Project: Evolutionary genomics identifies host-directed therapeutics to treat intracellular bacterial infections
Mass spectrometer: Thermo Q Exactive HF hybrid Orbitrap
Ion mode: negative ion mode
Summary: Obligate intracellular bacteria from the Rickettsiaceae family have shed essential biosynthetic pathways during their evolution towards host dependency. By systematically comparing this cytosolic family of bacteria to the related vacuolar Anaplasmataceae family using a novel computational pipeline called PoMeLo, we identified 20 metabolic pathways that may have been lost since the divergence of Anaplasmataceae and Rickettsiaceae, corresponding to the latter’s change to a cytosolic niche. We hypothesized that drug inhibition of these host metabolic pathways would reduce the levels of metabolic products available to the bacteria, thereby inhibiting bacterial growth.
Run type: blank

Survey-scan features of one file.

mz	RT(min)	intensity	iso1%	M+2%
691.5458	11.82	9.9e4	-	-
662.5382	11.82	8.3e4	-	-
625.4516	11.82	7.3e4	-	-
401.8987	11.82	6.8e4	-	-
404.3097	11.83	6.7e4	-	-
921.7153	11.84	7.9e4	-	-
634.3455	11.84	1.1e5	-	-
536.3958	11.84	9.3e4	-	-
867.6364	11.84	8.8e4	-	-
351.2516	11.84	8.1e4	-	-
332.2697	11.85	1.1e5	-	-
587.5083	11.85	9.7e4	-	-
581.5269	11.85	8.4e4	-	-
630.3683	11.85	7.3e4	-	-
853.6083	11.85	6.7e4	-	-
473.2421	11.86	1.1e5	-	-
353.3426	11.86	8.3e4	-	-
850.6401	11.86	8.0e4	-	-
347.8605	11.86	9.2e4	-	-
421.2994	11.87	9.3e4	-	-
704.5561	11.88	1.1e5	-	-
423.2758	11.89	1.1e5	-	-
439.2838	11.89	1.1e5	-	-
1285.9107	11.89	1.1e5	-	-
689.5366	11.89	1.0e5	-	-
517.2998	11.89	8.8e4	-	-
649.5083	11.89	6.9e4	-	-
495.1397	11.89	1.1e5	-	-
461.1593	11.89	8.4e4	-	-
223.0279	11.89	7.8e4	-	-
313.9308	11.89	7.3e4	-	-
665.5369	11.90	2.2e5	-	-
370.2440	11.90	9.7e4	-	-
321.2104	11.90	8.8e4	-	-
310.2834	11.90	8.8e4	-	-
544.2802	11.90	8.5e4	-	-
407.2833	11.91	1.2e5	-	-
394.1746	11.91	1.1e5	-	-
528.4508	11.91	8.2e4	-	-
379.2683	11.91	2.5e5	-	-
627.5521	11.91	1.6e5	-	-
441.2527	11.91	1.1e5	-	-
636.5215	11.91	1.1e5	-	-
709.5310	11.91	1.1e5	-	-
408.1906	11.91	8.5e4	-	-
266.2126	11.91	8.2e4	-	-
251.2016	11.92	1.3e5	-	-
658.3677	11.92	1.2e5	-	-
267.1966	11.92	1.1e5	-	-
627.5211	11.92	1.0e5	-	-
505.3973	11.92	9.8e4	-	-
634.5061	11.92	9.0e4	-	-
691.5507	11.92	8.9e4	-	-
481.3308	11.93	2.8e5	-	-
623.4897	11.93	1.1e5	-	-
678.5403	11.94	1.0e5	-	-
666.5405	11.94	9.7e4	-	-
390.2944	11.94	1.1e5	-	-
877.5557	11.94	8.5e4	-	-
637.5053	11.95	1.8e5	-	-
980.7643	11.95	1.4e5	-	-
325.1676	11.95	7.9e4	-	-
447.2716	11.95	7.4e4	-	-
311.1579	11.96	7.2e4	-	-
611.4897	11.96	1.3e5	-	-
675.7030	11.96	1.1e5	-	-
789.4787	11.96	1.1e5	-	-
654.5792	11.96	1.0e5	-	-
436.3103	11.96	8.9e4	-	-
349.8576	11.96	7.8e4	-	-
1094.8354	11.97	2.0e5	83	-
337.2363	11.97	1.7e5	-	-
274.1812	11.97	9.3e4	-	-
393.3735	11.97	8.0e4	-	-
232.1703	11.97	7.3e4	-	-
391.4274	11.98	7.6e4	-	-
987.7923	11.99	2.6e5	88	-
423.2754	11.99	1.2e5	-	-
391.2587	11.99	1.2e5	-	-
596.5464	11.99	1.1e5	-	-
797.5951	11.99	1.0e5	-	-
778.5958	11.99	2.2e5	-	-
508.3728	11.99	1.3e5	-	-
335.2959	11.99	6.9e4	-	-
943.7868	12.00	1.4e5	-	-
333.2799	12.00	1.4e5	-	-
1096.8364	12.00	1.3e5	-	-
460.3305	12.00	1.2e5	-	-
416.0221	12.00	1.2e5	-	-
1196.8446	12.00	1.0e5	-	-
560.3495	12.00	9.7e4	-	-
310.2836	12.00	7.6e4	-	-
492.1654	12.00	6.9e4	-	-
941.7835	12.01	2.2e5	-	-
759.6178	12.01	1.1e5	-	-
308.2676	12.01	1.0e5	-	-
432.8381	12.01	1.0e5	-	-
625.4515	12.01	9.2e4	-	-
409.2910	12.02	1.2e5	-	-
440.3099	12.02	1.0e5	-	-
1112.8616	12.02	7.0e4	-	-
649.5063	12.02	8.8e4	-	-
301.7928	12.03	2.9e5	-	-
374.8797	12.03	2.1e5	-	-
519.1492	12.03	1.5e5	-	-
796.5981	12.03	1.2e5	-	-
402.2936	12.03	1.2e5	-	-
587.3296	12.03	9.9e4	-	-
341.2693	12.03	9.1e4	-	-
268.2364	12.03	7.4e4	-	-
401.8985	12.04	2.2e5	-	-
1006.7848	12.04	2.2e5	-	-
245.8945	12.04	1.6e5	-	-
599.5222	12.04	1.4e5	-	-
1243.8636	12.04	1.3e5	-	-
483.3281	12.04	1.2e5	-	-
921.7137	12.04	1.1e5	-	-
509.3744	12.04	1.1e5	-	-
665.3564	12.04	9.6e4	-	-
654.5794	12.04	1.0e5	-	-
968.6705	12.04	1.0e5	-	-
389.2740	12.04	1.0e5	-	-
700.4133	12.04	9.3e4	-	-
676.3928	12.05	2.1e5	-	-
806.6271	12.05	1.7e5	-	-
782.5700	12.05	1.6e5	-	-
852.6075	12.05	1.6e5	-	-
409.2445	12.05	1.1e5	-	-
633.3436	12.06	2.9e5	-	-
1109.8591	12.06	1.9e5	-	-
942.7860	12.06	1.6e5	-	-
626.5088	12.06	1.1e5	-	-
605.4466	12.06	1.0e5	-	-
753.5484	12.06	9.5e4	-	-
795.5959	12.07	1.6e5	-	-
682.5715	12.07	1.3e5	-	-
1139.8869	12.07	1.1e5	-	-
640.5246	12.07	1.1e5	-	-
505.3974	12.07	1.3e5	-	-
469.2659	12.07	1.1e5	-	-
332.2699	12.07	9.8e4	-	-
498.1713	12.07	9.2e4	-	-
1078.8253	12.08	2.7e5	-	-
394.2871	12.08	2.4e5	-	-
493.3590	12.08	1.8e5	-	-
325.1729	12.08	1.2e5	-	-
797.5946	12.08	1.1e5	-	-
691.5411	12.08	1.1e5	-	-
301.2174	12.08	8.5e4	-	-
466.3025	12.09	3.0e5	-	-
312.0054	12.09	1.4e5	-	-
1252.9675	12.09	1.3e5	-	-
638.5079	12.09	1.2e5	-	-
566.1018	12.09	1.1e5	-	-
708.5281	12.10	3.1e5	-	-
439.3066	12.10	2.6e5	-	-
877.6644	12.10	2.5e5	88	-
849.6330	12.10	2.4e5	-	-
1111.8592	12.10	2.0e5	-	-
544.2803	12.10	1.4e5	-	-
394.1512	12.10	1.3e5	-	-
1311.9337	12.10	1.2e5	-	-
425.1810	12.10	1.1e5	-	-
634.5053	12.10	9.1e4	-	-
1223.9170	12.10	2.8e5	-	-
619.4619	12.10	2.4e5	-	-
316.9208	12.10	2.1e5	-	-
706.5568	12.10	1.9e5	-	-
703.7343	12.10	1.7e5	-	-
528.4505	12.10	1.5e5	-	-
831.6571	12.10	1.4e5	-	-
354.2034	12.10	1.3e5	-	-
1029.8388	12.10	1.2e5	-	-
351.2517	12.10	1.0e5	-	-
441.3222	12.10	8.9e4	-	-
352.9919	12.10	7.3e4	-	-
1285.9090	12.11	2.1e5	99	80
821.6433	12.11	1.8e5	-	-
311.1790	12.11	1.4e5	-	-
482.3329	12.11	1.3e5	-	-
377.2872	12.11	1.3e5	-	-
1258.0516	12.11	1.1e5	-	-
481.1238	12.12	2.1e5	-	-
636.5216	12.12	1.2e5	-	-
223.0279	12.12	1.2e5	-	-
451.3094	12.12	1.0e5	-	-
225.1854	12.12	9.6e4	-	-
587.5079	12.12	1.9e5	-	-
1049.8031	12.12	1.8e5	-	-
873.7055	12.12	1.6e5	-	-
374.2732	12.12	1.6e5	-	-
1110.8631	12.12	1.5e5	-	-
993.6945	12.12	1.4e5	-	-
408.1903	12.12	9.2e4	-	-
586.3273	12.13	3.0e5	-	-
624.5769	12.13	2.1e5	-	-
1224.9176	12.13	2.0e5	61	-
508.3737	12.13	1.7e5	-	-
852.6050	12.13	1.3e5	-	-
383.1743	12.13	1.1e5	-	-
